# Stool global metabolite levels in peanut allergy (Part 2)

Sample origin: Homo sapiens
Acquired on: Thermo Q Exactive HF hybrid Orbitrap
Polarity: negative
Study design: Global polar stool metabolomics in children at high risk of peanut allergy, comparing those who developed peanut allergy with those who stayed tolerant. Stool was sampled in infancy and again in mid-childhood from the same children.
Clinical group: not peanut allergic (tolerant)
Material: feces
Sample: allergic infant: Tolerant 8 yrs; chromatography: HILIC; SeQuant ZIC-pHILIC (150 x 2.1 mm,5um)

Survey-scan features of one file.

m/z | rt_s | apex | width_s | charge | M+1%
341.2699 | 175 | 4.7e4 | 8 | - | -
545.3134 | 175 | 4.3e4 | 14 | - | -
266.1890 | 177 | 2.8e5 | 18 | 2 | 31
239.1200 | 177 | 2.5e5 | 17 | 2 | 32
515.3044 | 177 | 2.4e5 | 16 | 1 | 23
293.1761 | 177 | 2.2e5 | 12 | 1 | 16
240.1279 | 177 | 1.7e5 | 15 | - | -
481.3534 | 177 | 1.6e5 | 20 | 1 | 36
241.1811 | 177 | 1.6e5 | 17 | - | -
216.1442 | 177 | 1.3e5 | 22 | 2 | 30
312.0372 | 177 | 9.6e4 | 11 | - | -
254.6907 | 177 | 9.6e4 | 15 | - | -
337.2384 | 177 | 7.7e4 | 19 | - | -
225.1860 | 177 | 6.6e4 | 11 | - | -
243.1679 | 177 | 6.2e4 | 21 | - | -
246.1282 | 177 | 5.8e4 | 13 | - | -
369.1742 | 177 | 5.8e4 | 13 | - | -
403.2161 | 177 | 5.5e4 | 13 | - | -
507.3337 | 177 | 4.9e4 | 15 | - | -
213.1860 | 178 | 3.1e5 | 13 | 1 | 13
299.2021 | 178 | 2.6e5 | 14 | 1 | 21
324.1325 | 178 | 2.1e5 | 17 | 2 | 34
230.1599 | 178 | 1.9e5 | 18 | 2 | 35
276.0857 | 178 | 1.8e5 | 17 | 2 | 38
401.2004 | 178 | 1.6e5 | 16 | 1 | 29
284.1542 | 178 | 1.4e5 | 29 | - | -
289.1811 | 178 | 1.1e5 | 13 | - | -
225.1854 | 178 | 7.8e4 | 9 | - | -
244.1755 | 178 | 7.6e4 | 19 | - | -
268.0470 | 178 | 7.5e4 | 11 | - | -
231.1679 | 178 | 7.1e4 | 20 | - | -
204.1027 | 178 | 6.8e4 | 9 | - | -
503.3374 | 178 | 6.6e4 | 31 | 1 | 51
533.3846 | 178 | 6.3e4 | 18 | - | -
374.2781 | 178 | 6.1e4 | 19 | - | -
310.2154 | 178 | 6.1e4 | 12 | - | -
506.3562 | 178 | 5.8e4 | 17 | - | -
201.1039 | 178 | 5.8e4 | 14 | - | -
247.1703 | 178 | 5.2e4 | 12 | - | -
101.0236 | 178 | 4.8e4 | 17 | - | -
